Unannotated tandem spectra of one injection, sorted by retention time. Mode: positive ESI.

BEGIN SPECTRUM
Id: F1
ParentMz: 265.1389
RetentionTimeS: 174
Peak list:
265.1401 ... 9999
203.0656 ... 2185
227.0665 ... 1490
206.0450 ... 1159
239.0725 ... 1092
85.0045 ... 1059
205.0938 ... 960
218.0873 ... 927
187.0325 ... 762
210.0928 ... 762
145.0645 ... 729
209.1114 ... 729
223.1003 ... 729
246.0687 ... 695
127.0559 ... 662
204.9356 ... 596
189.0922 ... 563
191.1050 ... 563
END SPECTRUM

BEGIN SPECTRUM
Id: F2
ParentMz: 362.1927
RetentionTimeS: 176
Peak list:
362.1938 ... 9999
233.0696 ... 1109
142.0258 ... 658
277.0979 ... 620
276.0245 ... 526
162.9277 ... 507
278.0601 ... 507
202.0645 ... 489
310.0856 ... 489
150.0676 ... 470
324.0708 ... 470
207.0432 ... 451
195.1223 ... 432
278.0918 ... 432
254.0997 ... 413
279.0923 ... 413
107.0809 ... 376
207.0758 ... 376
END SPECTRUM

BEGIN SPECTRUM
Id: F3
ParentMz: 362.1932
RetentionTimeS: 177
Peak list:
362.1944 ... 9999
360.1902 ... 1775
147.0398 ... 1126
343.0479 ... 1126
320.1010 ... 1092
146.0530 ... 1058
227.0593 ... 990
320.9128 ... 956
347.1510 ... 922
153.0627 ... 887
212.9175 ... 887
306.0725 ... 887
161.0642 ... 853
162.0600 ... 819
121.0552 ... 785
150.0697 ... 785
297.1162 ... 785
205.0569 ... 751
END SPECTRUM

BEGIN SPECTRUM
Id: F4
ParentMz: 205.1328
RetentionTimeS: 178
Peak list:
205.1321 ... 9999
178.1186 ... 1229
163.0697 ... 733
196.1292 ... 690
98.9740 ... 582
201.0142 ... 560
177.0093 ... 496
178.0805 ... 496
109.0284 ... 431
162.0536 ... 410
END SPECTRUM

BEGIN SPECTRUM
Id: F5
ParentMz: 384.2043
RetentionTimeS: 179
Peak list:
384.2068 ... 9999
199.1282 ... 1243
381.6949 ... 1213
139.0514 ... 1153
376.9031 ... 1153
89.0587 ... 1065
337.1030 ... 1036
280.1191 ... 947
293.9219 ... 947
85.0273 ... 917
181.0016 ... 887
280.8546 ... 887
366.1718 ... 769
350.1062 ... 680
382.1861 ... 680
151.0290 ... 651
189.0354 ... 651
240.9614 ... 621
END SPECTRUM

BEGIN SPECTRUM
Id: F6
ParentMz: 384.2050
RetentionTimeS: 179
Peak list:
384.2041 ... 9999
339.0360 ... 687
375.7885 ... 565
182.9709 ... 489
210.9167 ... 458
340.0223 ... 428
292.9648 ... 412
382.1962 ... 397
166.0620 ... 366
266.0229 ... 366
298.0890 ... 336
324.9961 ... 336
349.0535 ... 321
331.2146 ... 305
263.0445 ... 260
END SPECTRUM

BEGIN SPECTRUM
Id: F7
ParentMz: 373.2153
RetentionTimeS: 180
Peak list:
144.0743 ... 9999
166.0879 ... 9555
188.1059 ... 7875
135.1194 ... 4689
211.1655 ... 4602
89.0611 ... 4423
351.9496 ... 3628
329.9696 ... 3540
190.9490 ... 3008
168.0572 ... 2920
223.0898 ... 2832
113.0685 ... 2744
348.0084 ... 2654
349.0043 ... 2654
120.9788 ... 2566
159.0498 ... 2566
351.1180 ... 2566
325.1044 ... 2478
END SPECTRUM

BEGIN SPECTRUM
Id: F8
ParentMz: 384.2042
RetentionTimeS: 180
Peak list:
384.2024 ... 9999
228.7480 ... 1333
306.0849 ... 1269
382.2044 ... 1269
248.9931 ... 1142
203.0919 ... 1016
306.9388 ... 889
323.0711 ... 857
217.9948 ... 825
257.0827 ... 825
184.1544 ... 793
212.9964 ... 762
225.0204 ... 730
247.9236 ... 730
360.9229 ... 730
238.9926 ... 698
299.1068 ... 698
373.0356 ... 698
END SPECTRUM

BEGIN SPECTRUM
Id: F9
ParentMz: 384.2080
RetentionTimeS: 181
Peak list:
384.2036 ... 9999
133.0822 ... 1340
343.1024 ... 1203
289.1047 ... 1168
186.1395 ... 1065
381.6885 ... 997
349.0194 ... 962
80.0538 ... 928
225.1130 ... 859
177.0980 ... 790
283.1743 ... 790
341.1366 ... 790
134.0750 ... 756
149.0096 ... 756
213.1165 ... 756
382.2583 ... 756
150.0936 ... 721
302.9551 ... 721
END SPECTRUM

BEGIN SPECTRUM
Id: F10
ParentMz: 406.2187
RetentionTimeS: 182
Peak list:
406.2219 ... 9999
395.2180 ... 823
403.7097 ... 823
404.2176 ... 717
321.9911 ... 696
231.0605 ... 548
269.0913 ... 548
319.3073 ... 548
404.7051 ... 548
376.0457 ... 527
290.8920 ... 506
139.0419 ... 485
188.1046 ... 485
272.1155 ... 485
212.9153 ... 464
327.0563 ... 464
350.9912 ... 464
376.0109 ... 464
END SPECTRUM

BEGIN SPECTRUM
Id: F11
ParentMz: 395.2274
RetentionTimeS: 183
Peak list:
89.0587 ... 9999
133.0864 ... 7973
166.0894 ... 4394
144.0784 ... 4196
210.1146 ... 3679
188.1018 ... 3481
177.1130 ... 3210
395.2325 ... 2544
221.1402 ... 2444
393.1927 ... 2148
283.1768 ... 1506
316.1627 ... 1260
178.1095 ... 1136
309.1841 ... 1136
168.1072 ... 1062
106.0473 ... 1037
107.0720 ... 1037
330.0286 ... 1037
END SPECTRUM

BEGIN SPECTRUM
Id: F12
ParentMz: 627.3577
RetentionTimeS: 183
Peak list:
624.0344 ... 9999
627.3596 ... 5356
625.2988 ... 2242
625.0351 ... 1874
542.0001 ... 1583
560.0267 ... 1081
254.9240 ... 1055
265.0630 ... 1003
417.9680 ... 976
247.1056 ... 950
568.1030 ... 923
535.2662 ... 844
209.0827 ... 792
400.2615 ... 792
401.1208 ... 792
417.0191 ... 792
495.4906 ... 765
338.9367 ... 712
END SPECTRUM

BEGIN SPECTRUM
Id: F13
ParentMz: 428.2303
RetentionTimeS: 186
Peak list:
428.2324 ... 9999
425.7230 ... 1643
323.0174 ... 482
425.2321 ... 430
87.0403 ... 391
208.0624 ... 391
234.0666 ... 391
326.9757 ... 391
188.1052 ... 378
231.0608 ... 378
228.8873 ... 365
244.0260 ... 365
190.9142 ... 339
233.0773 ... 339
309.7593 ... 339
341.8948 ... 339
426.2242 ... 339
276.1666 ... 326
END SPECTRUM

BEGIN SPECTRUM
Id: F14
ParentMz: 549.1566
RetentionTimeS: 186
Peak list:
549.1627 ... 9999
501.4515 ... 918
479.1295 ... 843
480.0335 ... 819
299.0447 ... 720
547.1924 ... 695
365.0950 ... 670
117.0963 ... 620
151.0392 ... 620
261.0959 ... 620
305.0737 ... 620
464.1757 ... 620
139.0694 ... 595
521.1788 ... 595
297.0700 ... 571
420.9771 ... 571
250.9752 ... 546
329.1196 ... 546
END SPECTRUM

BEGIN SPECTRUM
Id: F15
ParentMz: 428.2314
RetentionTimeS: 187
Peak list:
428.2318 ... 9999
89.0591 ... 989
425.7229 ... 871
232.0722 ... 752
380.1192 ... 660
419.1321 ... 501
326.0503 ... 449
184.9446 ... 435
396.0286 ... 422
400.0728 ... 422
295.2874 ... 409
308.9863 ... 409
136.0133 ... 396
246.0332 ... 396
232.1309 ... 383
168.0738 ... 369
388.7131 ... 356
260.1001 ... 330
END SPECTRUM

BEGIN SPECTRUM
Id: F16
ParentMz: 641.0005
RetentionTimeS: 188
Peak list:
640.9970 ... 9999
639.3324 ... 4649
237.0612 ... 3233
296.0082 ... 3031
599.9482 ... 3031
508.3615 ... 2930
572.1639 ... 2829
355.0073 ... 2728
469.1837 ... 2728
481.2706 ... 2728
536.9813 ... 2728
582.5538 ... 2728
143.9926 ... 2627
290.9258 ... 2627
541.1097 ... 2526
211.0784 ... 2425
597.0906 ... 2425
619.9727 ... 2425
END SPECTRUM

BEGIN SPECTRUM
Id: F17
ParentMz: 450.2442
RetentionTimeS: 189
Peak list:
450.2437 ... 9999
357.2140 ... 683
447.7327 ... 569
267.0442 ... 504
88.9867 ... 488
99.9882 ... 455
171.0379 ... 439
435.2276 ... 423
219.0254 ... 406
255.1381 ... 406
173.0949 ... 390
188.1052 ... 390
208.0552 ... 390
130.9863 ... 374
317.0743 ... 374
189.0352 ... 358
270.1478 ... 358
137.0586 ... 341
END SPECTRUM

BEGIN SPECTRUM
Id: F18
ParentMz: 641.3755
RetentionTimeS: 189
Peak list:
641.3746 ... 9999
601.9939 ... 2546
540.0079 ... 2422
639.3154 ... 2422
181.1203 ... 2049
211.0304 ... 1987
506.0676 ... 1802
329.0992 ... 1739
453.5531 ... 1739
368.8618 ... 1553
299.0591 ... 1490
603.0236 ... 1490
244.8445 ... 1428
260.1019 ... 1428
455.9656 ... 1428
559.1450 ... 1428
622.0355 ... 1428
519.9216 ... 1366
END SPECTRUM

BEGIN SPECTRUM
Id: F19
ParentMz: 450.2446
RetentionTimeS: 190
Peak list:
450.2485 ... 9999
447.7424 ... 1006
447.2371 ... 629
89.0591 ... 613
403.0365 ... 613
244.1147 ... 566
247.0943 ... 550
199.0055 ... 487
103.0369 ... 472
277.1825 ... 472
177.1147 ... 440
426.9332 ... 440
423.1413 ... 424
439.2510 ... 424
111.0813 ... 393
129.0480 ... 393
284.1370 ... 393
190.8955 ... 377
END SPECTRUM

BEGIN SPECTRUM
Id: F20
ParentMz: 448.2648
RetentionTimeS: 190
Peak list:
290.0922 ... 9999
188.1065 ... 9254
144.0744 ... 9004
148.0026 ... 9004
177.0253 ... 9004
166.0868 ... 8503
439.7479 ... 8503
151.0738 ... 8253
199.0213 ... 8253
346.0859 ... 8253
207.0443 ... 7753
232.1393 ... 7753
251.0857 ... 7753
236.0874 ... 7502
125.0936 ... 7252
217.0991 ... 7252
268.1113 ... 7252
240.1076 ... 7002
END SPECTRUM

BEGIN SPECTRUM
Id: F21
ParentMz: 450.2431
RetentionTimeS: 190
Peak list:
450.2445 ... 9999
188.1044 ... 1062
166.0937 ... 907
440.1714 ... 597
447.2493 ... 525
440.4722 ... 489
160.0507 ... 465
292.9833 ... 406
338.1186 ... 406
154.0238 ... 394
113.0618 ... 382
293.9920 ... 370
114.1037 ... 358
237.9826 ... 358
272.0288 ... 346
429.5209 ... 346
439.7509 ... 346
347.0227 ... 334
END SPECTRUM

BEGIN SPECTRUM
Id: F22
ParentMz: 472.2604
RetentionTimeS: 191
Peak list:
472.2582 ... 9999
166.0922 ... 1174
461.7728 ... 854
413.4712 ... 676
252.9964 ... 659
400.1645 ... 641
469.2442 ... 641
368.1506 ... 605
361.2130 ... 569
171.0255 ... 534
179.0810 ... 534
282.0565 ... 534
321.0533 ... 534
422.0610 ... 534
206.1376 ... 516
329.1989 ... 516
120.9879 ... 480
339.1179 ... 480
END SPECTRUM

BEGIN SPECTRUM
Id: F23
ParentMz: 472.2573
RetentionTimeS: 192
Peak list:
472.2577 ... 9999
188.1039 ... 954
133.0878 ... 662
470.2487 ... 547
166.1006 ... 509
177.0044 ... 471
80.9464 ... 432
431.1199 ... 420
268.9999 ... 407
276.1559 ... 407
276.9832 ... 369
319.0675 ... 369
460.4760 ... 369
120.0632 ... 356
166.8197 ... 356
241.9428 ... 356
411.1353 ... 356
469.2263 ... 356
END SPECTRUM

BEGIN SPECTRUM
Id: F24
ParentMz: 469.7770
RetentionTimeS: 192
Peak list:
188.0991 ... 9999
133.0881 ... 9566
461.8512 ... 8916
144.0751 ... 8699
324.9744 ... 7174
240.1110 ... 6958
320.1258 ... 6958
284.1425 ... 6741
278.1167 ... 6525
313.1496 ... 6525
176.0231 ... 6304
210.9411 ... 6304
349.8621 ... 6087
89.0567 ... 5870
433.8673 ... 5870
127.0177 ... 5221
224.0625 ... 4783
429.2619 ... 4783
END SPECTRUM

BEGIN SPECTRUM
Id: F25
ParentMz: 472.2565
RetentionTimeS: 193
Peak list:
472.2573 ... 9999
177.1116 ... 923
469.7457 ... 805
411.1472 ... 528
469.2514 ... 501
382.9970 ... 475
246.1033 ... 449
359.0238 ... 383
241.0379 ... 369
271.3271 ... 356
298.1721 ... 356
449.0009 ... 356
470.2426 ... 356
217.1017 ... 343
247.0158 ... 343
326.0919 ... 343
87.0414 ... 330
133.0851 ... 330
END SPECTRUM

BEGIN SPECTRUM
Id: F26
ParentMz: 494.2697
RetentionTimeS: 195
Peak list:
494.2708 ... 9999
89.0588 ... 944
483.2759 ... 608
307.0774 ... 589
491.2620 ... 458
465.1090 ... 374
400.1229 ... 336
298.1761 ... 327
75.0485 ... 318
315.7650 ... 299
449.0191 ... 299
492.2085 ... 299
196.0881 ... 280
199.1598 ... 280
442.0625 ... 280
152.0712 ... 271
162.0320 ... 271
221.1501 ... 271
END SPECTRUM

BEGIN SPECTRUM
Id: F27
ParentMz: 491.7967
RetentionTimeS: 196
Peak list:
483.2745 ... 9999
285.9746 ... 5439
310.0663 ... 5263
139.0519 ... 4912
166.0862 ... 4912
178.1206 ... 4912
285.0364 ... 4912
421.2053 ... 4912
440.1422 ... 4912
188.1027 ... 4736
424.0290 ... 4736
371.0585 ... 4384
431.0401 ... 4384
347.1227 ... 4211
491.7970 ... 4211
445.1843 ... 4035
483.7700 ... 4035
239.0629 ... 3859
END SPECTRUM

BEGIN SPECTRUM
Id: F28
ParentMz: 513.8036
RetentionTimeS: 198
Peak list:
249.1696 ... 9999
229.0115 ... 8031
505.2927 ... 6228
233.0730 ... 5901
144.0740 ... 5573
221.1311 ... 5573
421.5020 ... 5573
99.9877 ... 5246
210.1213 ... 4753
298.1779 ... 4753
347.0179 ... 4753
177.1193 ... 4426
197.0386 ... 4426
188.0977 ... 4260
254.1421 ... 4260
228.8996 ... 4098
368.9084 ... 4098
232.0782 ... 3935
END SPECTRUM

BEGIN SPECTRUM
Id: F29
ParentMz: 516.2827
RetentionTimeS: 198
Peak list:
516.2863 ... 9999
513.2686 ... 2055
434.9019 ... 990
198.9427 ... 837
350.9769 ... 812
505.2974 ... 762
395.1190 ... 736
513.7710 ... 736
494.2393 ... 710
413.9924 ... 685
505.7827 ... 685
514.1767 ... 660
133.0830 ... 635
273.9596 ... 635
205.0374 ... 609
352.9057 ... 584
232.1374 ... 558
319.0692 ... 558
END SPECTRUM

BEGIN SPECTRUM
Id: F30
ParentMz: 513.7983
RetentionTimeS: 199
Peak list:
276.1593 ... 9999
491.2669 ... 9999
155.1112 ... 9694
128.9856 ... 8784
210.1197 ... 8484
101.0599 ... 7574
217.0075 ... 7574
295.8876 ... 7574
314.0346 ... 7574
420.0284 ... 7574
282.0499 ... 7269
456.0055 ... 7269
489.0511 ... 7269
505.3178 ... 7269
229.0412 ... 6969
428.9794 ... 6969
301.0384 ... 6664
371.1138 ... 6664
END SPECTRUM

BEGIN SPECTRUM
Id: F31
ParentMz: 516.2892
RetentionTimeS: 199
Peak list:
516.2844 ... 9999
177.1123 ... 1965
133.0853 ... 1550
89.0595 ... 1442
124.0813 ... 1288
513.7698 ... 939
469.2112 ... 829
390.9031 ... 764
505.2935 ... 721
322.9389 ... 699
334.8269 ... 699
424.2413 ... 677
115.0694 ... 655
514.2705 ... 633
345.1301 ... 611
245.0605 ... 568
285.1365 ... 546
285.0530 ... 524
END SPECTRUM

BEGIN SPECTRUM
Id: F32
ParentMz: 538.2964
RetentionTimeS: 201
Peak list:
538.2944 ... 9999
527.2943 ... 871
536.2842 ... 632
535.2859 ... 621
188.1063 ... 479
536.3233 ... 457
221.1269 ... 403
177.1007 ... 381
181.0416 ... 381
327.2226 ... 370
476.9523 ... 370
166.0903 ... 359
258.9433 ... 359
377.0021 ... 359
525.8205 ... 348
133.0808 ... 338
228.1360 ... 338
283.0336 ... 338
END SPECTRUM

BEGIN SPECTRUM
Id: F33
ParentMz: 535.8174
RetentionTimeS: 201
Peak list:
133.0826 ... 9999
177.1092 ... 8524
491.4505 ... 7048
144.0805 ... 5737
496.4156 ... 5573
399.0222 ... 5245
166.0930 ... 4754
308.9961 ... 4754
320.0139 ... 4590
363.0453 ... 4590
438.9930 ... 4590
515.0779 ... 4426
527.3102 ... 4262
533.2121 ... 3934
204.9271 ... 3606
235.0692 ... 3606
284.0309 ... 3606
298.1711 ... 3606
END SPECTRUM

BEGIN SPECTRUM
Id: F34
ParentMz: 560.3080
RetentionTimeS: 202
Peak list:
560.3129 ... 9999
557.2891 ... 1211
210.1215 ... 975
89.0576 ... 857
557.7962 ... 798
549.8128 ... 679
144.0767 ... 561
294.0655 ... 561
337.0670 ... 532
355.0410 ... 517
513.2310 ... 517
558.2987 ... 487
154.1569 ... 473
331.0003 ... 473
413.8751 ... 473
178.1193 ... 458
254.1470 ... 458
441.0422 ... 428
END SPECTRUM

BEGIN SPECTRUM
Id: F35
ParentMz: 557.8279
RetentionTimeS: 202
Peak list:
549.8143 ... 9999
89.0590 ... 9679
177.1150 ... 8251
309.0599 ... 7297
520.8733 ... 7141
482.6844 ... 6980
285.9619 ... 6347
232.1265 ... 5870
225.9339 ... 5396
188.1059 ... 5236
166.0904 ... 5076
222.0808 ... 5076
428.2137 ... 4919
253.0717 ... 4603
317.0529 ... 4603
455.0139 ... 4442
556.2168 ... 4286
556.2667 ... 4286
END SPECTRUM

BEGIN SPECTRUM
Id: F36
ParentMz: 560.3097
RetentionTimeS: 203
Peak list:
560.3098 ... 9999
558.3324 ... 819
557.8337 ... 470
210.1158 ... 417
221.1423 ... 402
549.3207 ... 334
177.1086 ... 311
317.1460 ... 288
455.1350 ... 273
558.5303 ... 273
133.0834 ... 258
443.7380 ... 258
232.1256 ... 250
395.1040 ... 250
492.1721 ... 250
133.0624 ... 227
137.0593 ... 227
503.1827 ... 227
END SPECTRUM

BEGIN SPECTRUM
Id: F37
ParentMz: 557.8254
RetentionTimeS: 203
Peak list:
549.3121 ... 9999
298.1806 ... 7665
120.0324 ... 6332
247.1183 ... 5834
556.2736 ... 5331
448.4748 ... 5165
449.1817 ... 5165
333.1644 ... 5000
461.7641 ... 4665
534.0666 ... 4665
243.1130 ... 4499
307.1219 ... 4499
549.8265 ... 4499
373.0924 ... 4333
501.5921 ... 4333
79.0547 ... 4167
343.0735 ... 4167
372.1701 ... 4167
END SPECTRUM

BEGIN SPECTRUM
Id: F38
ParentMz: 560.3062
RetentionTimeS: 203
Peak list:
560.3134 ... 9999
89.0576 ... 1404
133.0859 ... 984
254.1430 ... 752
549.8577 ... 593
287.6847 ... 564
275.0855 ... 550
557.2871 ... 550
558.3229 ... 550
189.0103 ... 521
486.4420 ... 521
498.8477 ... 507
131.0692 ... 492
221.1481 ... 492
199.1128 ... 478
557.8016 ... 478
497.3175 ... 463
210.1194 ... 449
END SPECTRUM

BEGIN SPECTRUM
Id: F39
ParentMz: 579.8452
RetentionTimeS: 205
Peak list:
579.8452 ... 9999
309.1694 ... 7872
531.6130 ... 6559
339.1218 ... 6232
375.0775 ... 5901
384.6973 ... 5573
520.9047 ... 5411
166.0921 ... 5084
221.0536 ... 5084
571.3273 ... 4918
88.9637 ... 4591
248.9124 ... 4426
420.0983 ... 4426
164.9515 ... 4264
200.9771 ... 4264
385.9959 ... 4264
240.1017 ... 4098
347.1421 ... 4098
END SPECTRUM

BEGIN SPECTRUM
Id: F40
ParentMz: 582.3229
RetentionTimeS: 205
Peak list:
582.3179 ... 9999
89.0597 ... 2147
579.3073 ... 1964
133.0900 ... 1743
579.8412 ... 1174
580.3285 ... 1101
287.1785 ... 1046
340.1231 ... 862
209.0834 ... 825
155.0932 ... 752
420.0626 ... 752
277.0859 ... 716
370.3781 ... 679
199.1223 ... 587
210.1229 ... 587
276.1498 ... 569
442.2714 ... 569
268.9743 ... 550
END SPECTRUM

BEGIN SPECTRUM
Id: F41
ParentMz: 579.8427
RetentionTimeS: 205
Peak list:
571.3337 ... 9999
242.0849 ... 5395
520.0799 ... 5239
89.0588 ... 5078
80.0564 ... 4919
187.9502 ... 4919
409.1615 ... 4760
234.1365 ... 4443
455.0505 ... 4443
577.2516 ... 4443
303.1231 ... 4284
545.1243 ... 4284
97.0645 ... 4126
392.2291 ... 3967
331.8853 ... 3808
417.1575 ... 3808
578.1473 ... 3808
435.2294 ... 3650
END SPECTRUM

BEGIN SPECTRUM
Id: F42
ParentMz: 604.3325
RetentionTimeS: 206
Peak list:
604.3348 ... 9999
601.3259 ... 1161
601.8427 ... 952
89.0584 ... 569
540.9752 ... 488
254.1520 ... 464
437.5222 ... 441
298.6773 ... 430
284.9383 ... 406
478.4642 ... 406
249.1005 ... 372
178.1201 ... 360
232.1277 ... 360
516.5151 ... 360
423.3006 ... 348
136.9181 ... 337
364.1380 ... 337
503.9748 ... 337
END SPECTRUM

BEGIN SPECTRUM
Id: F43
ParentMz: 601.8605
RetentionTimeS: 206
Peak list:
133.0870 ... 9999
593.8459 ... 8748
593.3455 ... 6805
600.3245 ... 5416
452.8942 ... 4862
460.4226 ... 4720
231.9630 ... 4445
86.9742 ... 4303
594.3381 ... 4166
206.8928 ... 3888
289.1462 ... 3888
117.0542 ... 3749
353.0849 ... 3611
204.9376 ... 3332
454.9443 ... 3332
427.1589 ... 3194
193.0700 ... 3054
230.9410 ... 3054
END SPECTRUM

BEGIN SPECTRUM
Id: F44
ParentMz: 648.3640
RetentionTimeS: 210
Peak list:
648.3606 ... 9999
645.0182 ... 1144
276.1545 ... 735
473.0020 ... 735
646.3951 ... 719
350.1246 ... 702
609.1031 ... 686
213.9307 ... 621
284.0792 ... 507
89.0588 ... 474
398.1195 ... 474
645.9153 ... 474
576.9942 ... 457
643.9840 ... 457
230.0702 ... 441
292.9146 ... 441
318.0463 ... 441
237.1658 ... 425
END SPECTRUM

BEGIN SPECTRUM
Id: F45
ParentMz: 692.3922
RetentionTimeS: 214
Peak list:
692.3855 ... 9999
689.9022 ... 2527
690.4240 ... 1407
681.3774 ... 870
233.0735 ... 807
438.0191 ... 766
637.8881 ... 766
359.1714 ... 704
435.0206 ... 704
569.0963 ... 683
157.1109 ... 662
527.2925 ... 662
315.6653 ... 642
345.1777 ... 580
640.9958 ... 580
133.0869 ... 559
224.0033 ... 559
320.0848 ... 559
END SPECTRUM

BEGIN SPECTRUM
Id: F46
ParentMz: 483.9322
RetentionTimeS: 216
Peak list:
483.9327 ... 9999
482.2580 ... 5426
481.9201 ... 2731
89.0599 ... 2695
301.0660 ... 2057
287.9907 ... 1595
467.2481 ... 1525
358.9597 ... 1454
384.0364 ... 1454
149.1037 ... 1206
441.1685 ... 1206
481.2935 ... 1170
321.0386 ... 1135
316.1279 ... 1064
417.1777 ... 1028
149.0211 ... 993
175.1411 ... 993
316.0854 ... 993
END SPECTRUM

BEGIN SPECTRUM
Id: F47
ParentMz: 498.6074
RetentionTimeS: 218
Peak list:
498.6093 ... 9999
496.6028 ... 5466
496.9330 ... 5108
247.0883 ... 1572
296.9543 ... 1572
268.9836 ... 1500
177.1118 ... 1286
433.1506 ... 1286
394.2044 ... 1250
215.1240 ... 1214
279.1377 ... 1214
133.0831 ... 1178
192.1113 ... 1178
89.0610 ... 1072
239.1238 ... 1072
340.2248 ... 1036
496.7293 ... 1000
277.0948 ... 965
END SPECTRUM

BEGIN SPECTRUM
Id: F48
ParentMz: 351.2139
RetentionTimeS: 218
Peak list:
351.2179 ... 9999
321.1176 ... 1114
349.1938 ... 902
262.1305 ... 875
309.1629 ... 875
320.0986 ... 849
317.0231 ... 822
184.9950 ... 769
247.9378 ... 663
250.9992 ... 663
293.0555 ... 610
308.1164 ... 610
319.1191 ... 610
120.9771 ... 583
137.0101 ... 583
207.0058 ... 583
313.9479 ... 583
326.9403 ... 583
END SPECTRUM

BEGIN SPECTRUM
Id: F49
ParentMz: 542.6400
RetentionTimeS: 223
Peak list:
542.6326 ... 9999
540.6237 ... 2727
133.0854 ... 2442
89.0606 ... 2102
321.9622 ... 1676
540.2949 ... 1449
540.9539 ... 1278
199.1255 ... 1221
419.1482 ... 1080
102.0676 ... 994
444.4414 ... 994
280.1546 ... 966
305.0824 ... 966
161.1135 ... 937
257.8236 ... 909
459.0515 ... 909
357.0807 ... 881
177.1131 ... 852
END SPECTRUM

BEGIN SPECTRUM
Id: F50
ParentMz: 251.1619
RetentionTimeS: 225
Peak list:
251.1640 ... 9999
192.9862 ... 1279
205.0268 ... 984
161.0166 ... 951
101.0569 ... 853
204.9805 ... 820
121.9904 ... 721
151.0768 ... 721
201.9999 ... 721
224.1426 ... 655
191.0225 ... 590
201.9488 ... 590
212.0479 ... 590
233.1490 ... 525
END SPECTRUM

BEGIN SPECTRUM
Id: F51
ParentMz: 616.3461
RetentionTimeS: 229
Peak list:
540.0069 ... 9999
393.9734 ... 8666
247.9319 ... 6005
413.9791 ... 5244
245.9377 ... 5200
558.0176 ... 4636
248.9218 ... 4314
267.9425 ... 4194
475.9941 ... 3750
212.9101 ... 3708
331.9573 ... 3708
274.9367 ... 3427
289.9427 ... 3266
269.9391 ... 3105
455.9865 ... 2822
391.9682 ... 2741
477.9900 ... 2741
265.9424 ... 2702
END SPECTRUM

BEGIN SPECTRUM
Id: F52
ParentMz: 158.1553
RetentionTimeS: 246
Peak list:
158.1548 ... 9999
134.0628 ... 895
115.9634 ... 703
97.0307 ... 671
139.0334 ... 671
98.9854 ... 607
130.0213 ... 543
END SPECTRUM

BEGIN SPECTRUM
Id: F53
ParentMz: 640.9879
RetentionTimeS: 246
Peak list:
448.4282 ... 9999
251.0446 ... 6428
601.9903 ... 6428
332.6676 ... 6251
264.9368 ... 5894
338.9573 ... 5714
141.0049 ... 5537
512.0126 ... 5357
514.6583 ... 5357
573.0320 ... 5357
217.1086 ... 5180
346.0423 ... 5180
390.0666 ... 5000
189.0633 ... 4642
221.0870 ... 4642
334.1283 ... 4642
518.5684 ... 4642
382.9510 ... 4465
END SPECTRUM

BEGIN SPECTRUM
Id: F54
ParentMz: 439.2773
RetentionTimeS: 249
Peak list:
439.2823 ... 9999
248.8615 ... 987
227.0649 ... 933
199.9902 ... 906
299.1141 ... 906
167.0660 ... 880
393.0139 ... 853
232.9830 ... 800
140.9906 ... 720
201.0606 ... 720
189.0135 ... 693
264.1089 ... 693
266.9617 ... 693
391.0970 ... 693
183.0324 ... 666
187.0548 ... 666
437.0400 ... 666
435.2687 ... 640
END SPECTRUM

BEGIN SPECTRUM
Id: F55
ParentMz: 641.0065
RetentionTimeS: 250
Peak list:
602.0193 ... 9999
639.3595 ... 9563
190.9452 ... 9345
145.0643 ... 7824
582.0151 ... 6952
603.0179 ... 6734
531.4933 ... 6517
203.0374 ... 6303
423.4542 ... 6303
166.0895 ... 6085
247.0853 ... 6085
358.9866 ... 6085
285.1038 ... 5867
307.9985 ... 5867
118.9166 ... 5649
390.1165 ... 5649
394.1445 ... 5649
383.1145 ... 5431
END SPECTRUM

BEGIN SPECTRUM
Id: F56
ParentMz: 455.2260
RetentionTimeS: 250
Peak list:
455.2278 ... 9999
139.0616 ... 1174
230.9937 ... 1174
190.0276 ... 1074
131.0475 ... 1040
351.0788 ... 1040
272.9956 ... 806
347.0471 ... 806
190.9724 ... 772
99.9840 ... 738
376.9992 ... 738
452.2519 ... 738
370.1533 ... 671
347.9807 ... 604
453.2890 ... 604
337.3334 ... 537
END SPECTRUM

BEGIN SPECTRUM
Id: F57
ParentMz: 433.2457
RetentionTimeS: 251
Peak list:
227.1244 ... 9999
245.1419 ... 4831
415.2415 ... 2710
397.2059 ... 1899
433.2472 ... 1760
125.0918 ... 1648
416.2408 ... 1033
391.1522 ... 1006
279.0975 ... 978
228.1230 ... 922
151.0299 ... 893
233.0484 ... 866
189.1277 ... 838
121.1052 ... 726
277.0617 ... 698
207.9392 ... 643
142.0792 ... 615
249.1620 ... 586
END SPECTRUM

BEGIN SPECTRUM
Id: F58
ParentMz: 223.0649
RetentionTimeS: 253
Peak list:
223.0654 ... 9999
193.0823 ... 2162
209.0145 ... 1982
207.0299 ... 1847
214.1173 ... 1802
113.0181 ... 1487
211.0087 ... 1351
148.0603 ... 1306
181.9729 ... 946
182.9907 ... 901
207.1260 ... 901
151.0201 ... 856
END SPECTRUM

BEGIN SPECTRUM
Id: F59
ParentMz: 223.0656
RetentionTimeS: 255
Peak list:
223.0660 ... 9999
183.0892 ... 1936
210.0267 ... 1612
160.0508 ... 1290
209.0021 ... 1169
184.0944 ... 1129
210.0528 ... 1129
85.0646 ... 1089
208.0742 ... 1048
163.0786 ... 1008
161.0944 ... 887
179.0371 ... 887
209.0237 ... 887
204.8905 ... 846
211.0385 ... 846
172.9535 ... 806
191.1042 ... 806
206.9945 ... 806
END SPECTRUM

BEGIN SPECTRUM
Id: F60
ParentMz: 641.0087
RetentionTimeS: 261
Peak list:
641.0020 ... 9999
602.0131 ... 9809
227.0837 ... 6791
442.0886 ... 6791
571.9366 ... 6415
318.9934 ... 5659
323.1489 ... 5659
331.9993 ... 5659
363.2409 ... 5659
492.5059 ... 5473
186.9659 ... 5283
550.8605 ... 5283
540.6130 ... 5092
398.1149 ... 4904
534.0736 ... 4904
524.0740 ... 4716
608.3442 ... 4716
234.9119 ... 4528
END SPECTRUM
